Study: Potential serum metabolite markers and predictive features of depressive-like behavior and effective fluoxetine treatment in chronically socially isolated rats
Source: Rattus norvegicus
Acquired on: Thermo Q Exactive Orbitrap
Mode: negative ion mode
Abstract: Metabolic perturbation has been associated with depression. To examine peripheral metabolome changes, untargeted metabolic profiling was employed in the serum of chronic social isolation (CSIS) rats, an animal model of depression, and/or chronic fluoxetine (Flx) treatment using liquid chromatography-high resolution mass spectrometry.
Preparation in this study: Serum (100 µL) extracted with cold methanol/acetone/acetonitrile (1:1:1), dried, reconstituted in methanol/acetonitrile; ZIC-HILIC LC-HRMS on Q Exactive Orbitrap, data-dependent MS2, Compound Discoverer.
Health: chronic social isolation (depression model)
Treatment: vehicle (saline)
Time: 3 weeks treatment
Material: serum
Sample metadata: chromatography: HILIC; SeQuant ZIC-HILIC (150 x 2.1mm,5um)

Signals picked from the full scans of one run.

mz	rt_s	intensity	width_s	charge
494.325	480	3.2e5	13	-
506.325	480	1.9e5	13	-
262.129	480	1.8e5	13	-
144.104	480	1.4e5	13	-
283.264	480	1.1e5	13	-
188.094	480	1.1e5	13	-
508.340	480	9.4e4	20	-
227.141	480	8.5e4	13	-
73.030	480	7.8e4	17	-
89.048	480	7.8e4	73	-
160.041	480	6.9e4	10	-
261.109	480	4.1e4	17	-
194.083	480	2.4e4	23	-
205.072	480	2.3e4	23	-
311.168	480	1.6e4	20	-
188.934	480	1.5e4	40	-
152.000	480	1.4e4	27	-
165.031	480	1.4e4	17	-
68.014	480	1.4e4	20	-
134.019	480	1.1e4	27	-
132.869	483	5.1e5	17	-
597.305	483	4.8e5	10	1
258.057	483	4.5e5	13	-
149.047	483	4.5e5	37	-
595.289	483	3.3e5	13	1
220.083	483	2.1e5	13	-
310.114	483	2.0e5	13	-
585.304	483	1.9e5	13	-
450.262	483	1.9e5	10	-
255.233	483	1.4e5	13	-
239.077	483	1.3e5	13	-
136.864	483	1.2e5	20	-
178.881	483	6.6e4	23	-
161.010	483	5.6e4	46	-
84.991	483	5.0e4	77	-
160.898	483	4.6e4	33	-
135.031	483	4.3e4	30	-
142.052	483	4.1e4	10	-
193.072	483	3.9e4	30	-
232.932	483	3.7e4	27	-
157.015	483	3.7e4	20	-
180.880	483	3.6e4	20	-
183.005	483	3.3e4	37	-
265.148	483	3.3e4	20	-
163.909	483	3.2e4	20	-
430.032	483	3.0e4	20	-
110.026	483	2.9e4	26	-
138.861	483	2.9e4	13	-
126.021	483	2.6e4	60	-
99.927	483	2.5e4	30	-
268.997	483	2.5e4	17	-
233.155	483	2.3e4	63	-
166.052	483	2.1e4	23	-
161.023	483	1.9e4	60	-
255.087	483	1.8e4	20	-
118.017	483	1.6e4	24	-
69.009	483	1.6e4	23	-
117.930	483	1.6e4	17	-
139.016	483	1.5e4	20	-
325.184	483	1.5e4	23	-
165.020	483	1.4e4	24	-
137.988	483	1.4e4	30	-
229.953	483	1.3e4	27	-
110.001	483	1.2e4	13	-
162.840	487	3.5e5	10	-
231.932	487	3.1e5	23	-
134.866	487	2.9e5	20	-
75.009	487	2.3e5	17	-
242.052	487	2.1e5	17	-
118.905	487	1.8e5	24	-
187.862	487	1.2e5	13	-
155.875	487	1.1e5	23	-
173.010	487	8.7e4	20	-
516.273	487	6.9e4	13	-
189.859	487	6.7e4	13	-
187.943	487	4.9e4	23	-
447.060	487	4.8e4	24	-
157.873	487	4.3e4	24	-
111.010	487	2.6e4	24	-
115.022	487	2.5e4	23	-
221.013	487	2.4e4	23	-
118.006	487	1.2e4	27	-
215.033	490	4.5e5	13	1
103.041	490	4.1e5	43	-
171.115	490	4.0e5	14	-
89.016	490	6.7e4	34	-
204.031	490	6.0e4	10	1
635.284	490	5.0e4	14	-
234.081	490	2.3e4	24	-
188.950	490	2.3e4	34	-
364.107	490	1.9e4	20	-
195.052	494	7.3e4	14	-
224.542	494	4.1e4	10	-
122.001	494	2.2e4	146	-
852.576	497	5.0e5	10	1
190.929	497	2.4e5	30	-
870.586	497	1.2e5	13	1
146.940	497	9.9e4	37	-
824.545	497	9.1e4	10	-
89.048	497	6.9e4	14	-
215.068	497	5.4e4	17	-
192.929	497	4.0e4	66	-
102.950	497	2.7e4	40	-
146.925	497	2.1e4	34	-
235.926	497	1.8e4	37	-
125.930	497	1.4e4	50	-
180.900	497	1.3e4	20	-
194.925	497	1.2e4	24	-
238.039	500	3.3e5	13	-
61.988	500	3.2e5	13	-
800.545	500	2.5e5	13	1
60.476	500	1.4e5	13	-
812.581	500	1.1e5	13	-
171.948	500	6.4e4	20	-
261.124	500	5.8e4	10	-
868.571	500	4.0e4	17	1
145.063	500	3.2e4	10	-
77.015	500	1.3e4	17	-
520.268	504	3.1e5	20	1
111.021	504	2.8e5	23	-
842.556	504	2.2e5	17	1
788.546	504	2.1e5	10	1
522.284	504	1.9e5	23	1
524.299	504	1.3e5	26	1
816.576	504	1.3e5	13	-
792.532	504	9.8e4	10	1
238.130	507	4.3e5	13	1
184.075	507	4.1e5	13	-
209.067	507	2.2e5	23	1
846.587	507	2.2e5	13	1
233.078	507	2.0e5	13	-
776.545	507	1.8e5	13	1
310.002	507	1.7e5	13	-
774.530	507	1.5e5	13	1
186.072	507	1.3e5	13	-
844.570	507	1.2e5	16	1
225.549	507	1.1e5	13	-
137.026	507	8.4e4	83	-
211.094	507	6.3e4	13	-
193.036	507	5.5e4	26	-
255.072	507	4.8e4	23	-
494.252	507	4.7e4	10	-
788.582	507	4.6e4	16	-
89.042	507	2.1e4	46	-
469.781	507	1.8e4	20	-
145.088	507	1.2e4	34	-
101.025	510	3.7e5	16	1
790.597	510	1.1e5	13	-
750.530	510	1.1e5	13	-
213.125	510	9.9e4	16	-
764.545	510	9.8e4	13	-
817.540	510	2.8e4	20	-
285.083	514	4.5e5	23	1
89.022	514	3.5e5	60	-
315.072	514	3.2e5	13	-
858.551	514	2.4e5	13	-
764.582	514	2.2e5	13	1
248.114	514	2.0e5	10	-
144.104	514	1.7e5	13	-
239.078	514	1.6e5	13	-
293.176	514	1.5e5	49	-
299.098	514	1.4e5	13	-
131.036	514	1.4e5	33	-
560.263	514	1.2e5	16	-
133.052	514	1.1e5	26	-
293.049	514	9.9e4	23	-
267.072	514	9.6e4	10	-
874.545	514	8.6e4	13	1
329.109	514	6.9e4	16	-
89.034	514	5.3e4	89	-
300.075	514	5.0e4	10	-
178.881	514	5.0e4	43	-
138.032	514	4.9e4	53	-
90.020	514	3.2e4	139	-
834.617	514	2.7e4	16	-
221.155	514	2.2e4	46	-
113.026	517	4.9e5	19	-
144.047	517	2.9e5	13	-
129.057	517	2.7e5	120	-
116.930	517	2.1e5	16	-
118.905	517	1.9e5	39	-
137.106	517	1.8e5	10	-
245.043	517	1.7e5	19	-
457.236	517	1.5e5	23	1
317.020	517	1.4e5	16	-
188.094	517	1.4e5	13	-
275.054	517	1.3e5	10	-
157.099	517	1.3e5	10	-
306.999	517	1.2e5	23	-
134.866	517	1.2e5	26	-
161.010	517	8.6e4	26	-
433.236	517	8.5e4	23	-
85.030	517	6.4e4	19	-
144.031	517	6.4e4	33	-
80.917	517	6.0e4	16	-
181.061	517	5.2e4	19	-
262.129	517	5.2e4	13	-
302.073	517	5.0e4	13	-
160.898	517	5.0e4	23	-
172.026	517	4.7e4	16	-
